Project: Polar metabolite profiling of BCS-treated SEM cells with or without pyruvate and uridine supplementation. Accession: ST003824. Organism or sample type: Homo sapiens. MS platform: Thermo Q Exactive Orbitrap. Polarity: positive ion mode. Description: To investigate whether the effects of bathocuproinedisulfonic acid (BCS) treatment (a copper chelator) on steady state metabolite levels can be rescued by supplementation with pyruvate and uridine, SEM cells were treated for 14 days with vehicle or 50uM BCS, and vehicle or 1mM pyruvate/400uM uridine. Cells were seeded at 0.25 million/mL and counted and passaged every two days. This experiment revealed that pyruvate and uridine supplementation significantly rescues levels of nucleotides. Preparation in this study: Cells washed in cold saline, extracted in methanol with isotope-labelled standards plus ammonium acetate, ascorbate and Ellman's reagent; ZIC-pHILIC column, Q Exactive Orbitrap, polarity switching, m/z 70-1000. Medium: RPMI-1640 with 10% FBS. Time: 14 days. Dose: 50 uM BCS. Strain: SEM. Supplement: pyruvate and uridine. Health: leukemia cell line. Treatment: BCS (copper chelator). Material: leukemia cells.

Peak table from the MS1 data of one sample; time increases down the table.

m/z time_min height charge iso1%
162.076 7.19 1.0e5 - -
202.071 7.19 1.0e5 - -
574.126 7.19 8.3e4 - -
249.134 7.19 6.4e4 - -
366.073 7.19 6.2e4 - -
287.086 7.19 4.9e4 - -
127.039 7.19 4.6e4 - -
182.048 7.21 5.6e5 - -
172.060 7.21 5.4e5 - -
167.081 7.21 5.2e5 - -
259.092 7.21 5.0e5 - -
367.003 7.21 4.1e5 - -
194.048 7.21 3.2e5 - -
559.994 7.21 3.1e5 - -
199.071 7.21 2.8e5 - -
261.144 7.21 2.4e5 - -
158.044 7.21 2.2e5 - -
164.091 7.21 2.2e5 - -
297.068 7.21 2.1e5 - -
274.079 7.21 1.9e5 - -
276.070 7.21 1.8e5 - -
325.063 7.21 1.7e5 - -
141.066 7.21 1.7e5 - -
101.107 7.21 1.6e5 - -
160.096 7.21 1.5e5 - -
486.062 7.21 1.2e5 - -
334.159 7.21 1.1e5 - -
279.057 7.21 1.1e5 - -
144.065 7.21 1.1e5 - -
561.991 7.21 1.0e5 - -
278.074 7.21 9.4e4 - -
348.993 7.21 9.4e4 - -
116.102 7.21 9.2e4 - -
273.071 7.21 8.4e4 - -
195.076 7.21 8.0e4 - -
188.055 7.21 7.8e4 - -
176.037 7.21 7.3e4 - -
271.092 7.21 7.3e4 - -
171.040 7.21 7.1e4 - -
288.202 7.21 7.1e4 - -
244.081 7.21 7.1e4 - -
445.976 7.21 7.1e4 - -
187.071 7.21 6.9e4 - -
218.102 7.21 6.8e4 - -
315.058 7.21 6.7e4 - -
258.073 7.21 6.5e4 - -
175.090 7.21 6.0e4 - -
76.088 7.21 5.6e4 - -
213.148 7.21 5.5e4 - -
116.065 7.24 5.3e5 - -
190.107 7.24 5.2e5 - -
183.076 7.24 3.6e5 - -
187.107 7.24 3.0e5 - -
207.062 7.24 2.6e5 - -
116.064 7.24 2.5e5 - -
320.076 7.24 2.3e5 - -
146.081 7.24 1.8e5 - -
191.102 7.24 1.7e5 - -
128.034 7.24 1.7e5 - -
387.101 7.24 1.7e5 - -
213.087 7.24 1.6e5 - -
142.050 7.24 1.4e5 - -
125.071 7.24 1.3e5 - -
149.070 7.24 1.1e5 - -
304.149 7.24 1.1e5 - -
176.992 7.24 1.0e5 - -
792.932 7.24 9.9e4 - -
154.049 7.24 9.5e4 - -
304.065 7.24 9.4e4 - -
181.060 7.24 8.5e4 - -
239.066 7.24 8.2e4 - -
346.053 7.24 7.4e4 - -
178.107 7.24 6.4e4 - -
415.096 7.24 6.1e4 - -
243.097 7.24 5.9e4 - -
270.279 7.24 5.6e4 - -
160.133 7.26 5.7e5 - -
155.010 7.26 2.9e5 - -
217.118 7.26 2.4e5 - -
136.021 7.26 2.2e5 - -
288.070 7.26 2.1e5 - -
116.105 7.26 1.9e5 - -
112.039 7.26 1.2e5 - -
127.050 7.26 1.2e5 - -
168.069 7.26 1.0e5 - -
165.065 7.26 1.0e5 - -
176.128 7.26 9.7e4 - -
538.003 7.26 9.6e4 - -
138.091 7.26 8.3e4 - -
218.065 7.26 7.5e4 - -
249.184 7.26 7.1e4 - -
294.081 7.26 6.6e4 - -
195.138 7.26 6.3e4 - -
179.127 7.26 6.1e4 - -
125.096 7.26 6.0e4 - -
368.262 7.26 5.9e4 - -
832.235 7.26 5.5e4 - -
216.086 7.26 5.2e4 - -
210.060 7.26 4.9e4 - -
116.037 7.29 4.0e5 - -
156.065 7.29 2.4e5 - -
270.073 7.29 2.1e5 - -
433.106 7.29 1.7e5 - -
116.063 7.29 1.6e5 - -
147.047 7.29 1.2e5 - -
164.074 7.29 1.1e5 - -
89.071 7.29 9.6e4 - -
377.164 7.29 9.6e4 - -
222.112 7.29 7.9e4 - -
462.145 7.29 7.9e4 - -
142.122 7.29 7.1e4 - -
159.113 7.29 7.0e4 - -
79.021 7.29 6.7e4 - -
358.366 7.29 6.7e4 - -
326.252 7.29 6.6e4 - -
107.070 7.29 6.2e4 - -
114.055 7.29 5.3e4 - -
143.154 7.29 5.2e4 - -
384.293 7.29 4.9e4 - -
176.091 7.31 2.8e5 - -
124.087 7.31 2.5e5 - -
392.164 7.31 2.3e5 - -
460.202 7.31 1.4e5 - -
252.997 7.31 1.4e5 - -
295.210 7.31 1.2e5 - -
221.112 7.31 1.1e5 - -
778.507 7.31 1.1e5 - -
184.180 7.31 7.6e4 - -
261.242 7.31 7.0e4 - -
300.200 7.31 7.0e4 - -
310.221 7.31 6.2e4 - -
172.169 7.31 6.0e4 - -
174.112 7.31 5.8e4 - -
71.085 7.31 5.7e4 - -
141.138 7.31 5.2e4 - -
186.112 7.31 5.2e4 - -
175.015 7.31 4.4e4 - -
152.047 7.34 4.7e5 - -
174.997 7.34 2.1e5 - -
170.096 7.34 2.0e5 - -
121.087 7.34 2.0e5 - -
187.180 7.34 1.8e5 - -
157.097 7.34 1.6e5 - -
501.389 7.34 1.5e5 - -
190.050 7.34 1.4e5 - -
202.180 7.34 9.6e4 - -
170.117 7.34 9.4e4 - -
506.345 7.34 8.5e4 - -
359.252 7.34 7.3e4 - -
200.128 7.34 7.0e4 - -
165.113 7.34 6.8e4 - -
388.252 7.34 6.7e4 - -
153.065 7.34 6.2e4 - -
187.096 7.34 5.9e4 - -
276.195 7.34 5.1e4 - -
260.196 7.34 5.0e4 - -
198.112 7.34 5.0e4 - -
246.133 7.34 4.9e4 - -
155.045 7.36 2.4e5 - -
327.157 7.36 2.3e5 - -
309.226 7.36 2.3e5 - -
356.121 7.36 1.8e5 - -
244.093 7.36 1.6e5 - -
231.133 7.36 1.6e5 - -
366.049 7.36 1.6e5 - -
157.170 7.36 1.1e5 - -
208.075 7.36 1.1e5 - -
80.049 7.36 1.0e5 - -
310.175 7.36 9.7e4 - -
123.099 7.36 7.9e4 - -
452.320 7.36 7.2e4 - -
424.102 7.36 7.1e4 - -
193.002 7.36 6.9e4 - -
177.112 7.36 6.8e4 - -
322.075 7.36 6.8e4 - -
102.091 7.36 6.8e4 - -
179.081 7.36 6.3e4 - -
236.998 7.36 6.1e4 - -
312.113 7.36 5.6e4 - -
384.151 7.39 5.8e5 - -
194.102 7.39 3.7e5 - -
116.058 7.39 2.0e5 - -
146.117 7.39 1.9e5 - -
481.112 7.39 1.5e5 - -
136.112 7.39 1.5e5 - -
219.018 7.39 1.4e5 - -
354.200 7.39 1.2e5 - -
434.332 7.39 1.1e5 - -
178.159 7.39 9.6e4 - -
372.138 7.39 8.3e4 - -
255.074 7.39 7.6e4 - -
228.086 7.39 7.6e4 - -
358.116 7.39 6.7e4 - -
96.044 7.39 6.0e4 - -
179.063 7.39 5.0e4 - -
343.294 7.39 4.4e4 - -
158.092 7.41 2.0e5 - -
321.127 7.41 1.8e5 - -
685.195 7.41 8.4e4 - -
152.016 7.41 8.3e4 - -
279.092 7.41 8.0e4 - -
537.165 7.41 7.5e4 - -
323.107 7.41 7.3e4 - -
188.128 7.41 6.6e4 - -
242.157 7.41 6.3e4 - -
309.040 7.41 5.5e4 - -
112.087 7.41 5.2e4 - -
152.107 7.41 5.1e4 - -
175.090 7.41 5.0e4 - -
103.955 7.41 4.8e4 - -
219.174 7.41 4.5e4 - -
294.053 7.44 2.9e5 1 24
130.122 7.44 1.4e5 - -
308.133 7.44 1.4e5 - -
152.056 7.44 7.4e4 - -
227.054 7.44 7.1e4 - -
611.178 7.44 7.1e4 - -
197.117 7.44 6.0e4 - -
212.164 7.44 6.0e4 - -
185.153 7.44 5.2e4 - -
71.085 7.44 5.0e4 - -
202.144 7.44 4.7e4 - -
247.092 7.46 4.1e5 - -
277.200 7.46 7.1e4 - -
164.143 7.46 6.9e4 - -
144.102 7.46 6.5e4 - -
247.226 7.46 6.4e4 - -
197.044 7.46 5.8e4 - -
344.226 7.46 5.8e4 - -
237.195 7.46 5.8e4 - -
462.145 7.46 5.4e4 - -
198.076 7.46 5.4e4 - -
180.102 7.46 4.9e4 - -
292.072 7.46 4.9e4 - -
279.070 7.46 4.1e4 - -
127.076 7.49 3.5e5 - -
191.127 7.49 9.4e4 - -
367.047 7.49 6.5e4 - -
456.161 7.49 5.9e4 - -
287.221 7.49 5.8e4 - -
293.174 7.49 5.3e4 - -
235.169 7.49 5.3e4 - -
722.503 7.49 5.0e4 - -
281.139 7.49 3.9e4 - -
241.154 7.51 4.1e5 - -
115.039 7.51 1.4e5 - -
91.054 7.51 1.1e5 - -
301.031 7.51 6.5e4 - -
87.104 7.51 4.9e4 - -
223.063 7.51 3.7e4 - -
285.057 7.54 3.3e5 1 12
230.065 7.54 3.1e5 - -
234.096 7.54 1.3e5 - -
239.063 7.54 1.1e5 - -
127.111 7.54 4.8e4 - -
94.065 7.54 3.8e4 - -
119.049 7.56 4.3e5 - -
147.044 7.56 4.3e5 - -
444.148 7.56 3.5e5 1 26
189.123 7.56 3.2e5 - -
359.011 7.56 1.2e5 - -
118.065 7.56 1.1e5 - -
155.070 7.56 1.1e5 - -
261.060 7.56 6.4e4 - -
137.059 7.56 5.9e4 - -
432.158 7.56 5.8e4 - -
213.106 7.56 5.4e4 - -
233.134 7.56 5.1e4 - -
453.172 7.56 4.8e4 - -
297.133 7.56 4.3e4 - -
173.081 7.59 4.8e5 - -
144.096 7.59 3.3e5 - -
389.117 7.59 1.8e5 - -
194.112 7.59 1.6e5 - -
129.091 7.59 1.3e5 - -
382.132 7.59 9.0e4 - -
150.076 7.59 8.5e4 - -
182.072 7.59 8.4e4 - -
98.077 7.59 8.2e4 - -
421.320 7.59 6.5e4 - -
126.072 7.59 5.9e4 - -
257.089 7.59 5.3e4 - -
256.079 7.59 4.8e4 - -
175.148 7.59 4.4e4 - -
188.091 7.59 3.9e4 - -
399.144 7.61 3.2e5 - -
262.091 7.61 2.3e5 - -
192.101 7.61 1.7e5 - -
177.159 7.61 1.5e5 - -
192.117 7.61 1.4e5 - -
575.126 7.61 1.2e5 - -
132.065 7.61 8.5e4 - -
114.072 7.61 6.7e4 - -
145.086 7.61 5.1e4 - -
198.112 7.61 4.7e4 - -
372.317 7.61 4.3e4 - -
430.238 7.61 3.7e4 - -
212.102 7.64 4.1e5 - -
252.107 7.64 1.5e5 - -
201.050 7.64 1.3e5 - -
319.075 7.64 7.1e4 - -
319.062 7.64 6.7e4 - -
162.997 7.64 6.3e4 - -
270.278 7.64 5.6e4 - -
186.149 7.64 5.5e4 - -
234.982 7.64 4.9e4 - -
177.054 7.64 4.4e4 - -
128.070 7.66 5.7e5 1 7
206.102 7.66 3.4e5 - -
786.156 7.66 1.9e5 - -
189.087 7.66 1.8e5 - -
171.076 7.66 7.9e4 - -
89.079 7.66 4.4e4 - -
294.226 7.66 4.3e4 - -
71.085 7.66 4.3e4 - -
400.241 7.66 3.9e4 - -
229.154 7.69 1.2e5 - -
257.026 7.69 7.8e4 - -
174.059 7.69 6.9e4 - -
101.071 7.69 4.9e4 - -
272.185 7.69 3.9e4 - -
123.091 7.69 3.9e4 - -
97.076 7.71 4.2e4 - -
164.091 7.71 3.9e4 - -
199.096 7.71 3.7e4 - -
137.096 7.71 3.7e4 - -
139.119 7.74 7.0e4 - -
440.941 7.74 5.8e4 - -
170.128 7.76 3.1e5 - -
207.017 7.76 4.6e4 - -
303.117 7.79 3.6e5 1 15
139.018 7.79 6.5e4 - -
231.030 7.79 6.4e4 - -
112.087 7.79 4.4e4 - -
164.067 7.81 9.4e4 - -
325.099 7.81 6.8e4 - -
247.057 7.81 5.7e4 - -
245.193 7.81 4.5e4 - -
216.086 7.81 4.0e4 - -
137.071 7.81 3.8e4 - -
280.102 7.84 7.7e4 - -
161.092 7.84 5.3e4 - -
207.123 7.84 5.0e4 - -
377.164 7.84 4.4e4 - -
358.195 7.84 4.2e4 - -
329.046 7.84 4.2e4 - -
85.028 7.84 3.9e4 - -
196.060 7.84 3.7e4 - -
215.066 7.87 1.4e5 - -
254.123 7.87 1.1e5 - -
121.086 7.87 5.2e4 - -
224.058 7.87 4.9e4 - -
156.029 7.89 3.4e5 - -
327.102 7.89 1.8e5 1 19
134.081 7.89 1.3e5 - -
89.034 7.89 1.3e5 - -
255.008 7.89 5.6e4 - -
193.002 7.89 4.5e4 - -
277.102 7.92 3.1e5 - -
195.037 7.92 2.1e5 - -
292.113 7.92 1.8e5 - -
123.040 7.92 1.3e5 - -
230.113 7.92 1.1e5 - -
201.087 7.92 9.7e4 - -
597.969 7.92 5.6e4 - -
87.044 7.92 5.1e4 - -
165.113 7.92 3.9e4 - -
155.045 7.94 4.2e5 - -
277.088 7.94 3.1e5 - -
374.163 7.94 4.6e4 - -
344.226 7.94 3.8e4 - -
144.102 7.97 1.6e5 - -
131.162 7.97 9.8e4 - -
338.097 7.97 6.4e4 - -
276.090 7.97 5.2e4 - -
431.382 7.97 5.2e4 - -
360.116 7.97 5.2e4 - -
125.096 7.97 4.5e4 - -
211.011 7.97 4.4e4 - -
169.060 7.97 3.8e4 - -
71.085 7.97 3.8e4 - -
168.065 7.99 3.4e5 - -
200.055 7.99 1.9e5 - -
351.041 7.99 1.4e5 - -
183.076 7.99 6.6e4 - -
187.071 7.99 5.3e4 - -
230.174 7.99 5.1e4 - -
182.044 7.99 4.8e4 - -
436.339 7.99 4.3e4 - -
201.123 7.99 4.0e4 - -
173.092 8.02 4.7e5 - -
336.022 8.02 2.8e5 - -
329.060 8.02 2.2e5 - -
211.071 8.02 8.6e4 - -
116.143 8.02 7.1e4 - -
275.074 8.02 7.1e4 - -
202.082 8.02 6.9e4 - -
230.138 8.02 3.7e4 - -
249.107 8.04 4.1e5 - -
156.102 8.04 1.4e5 - -
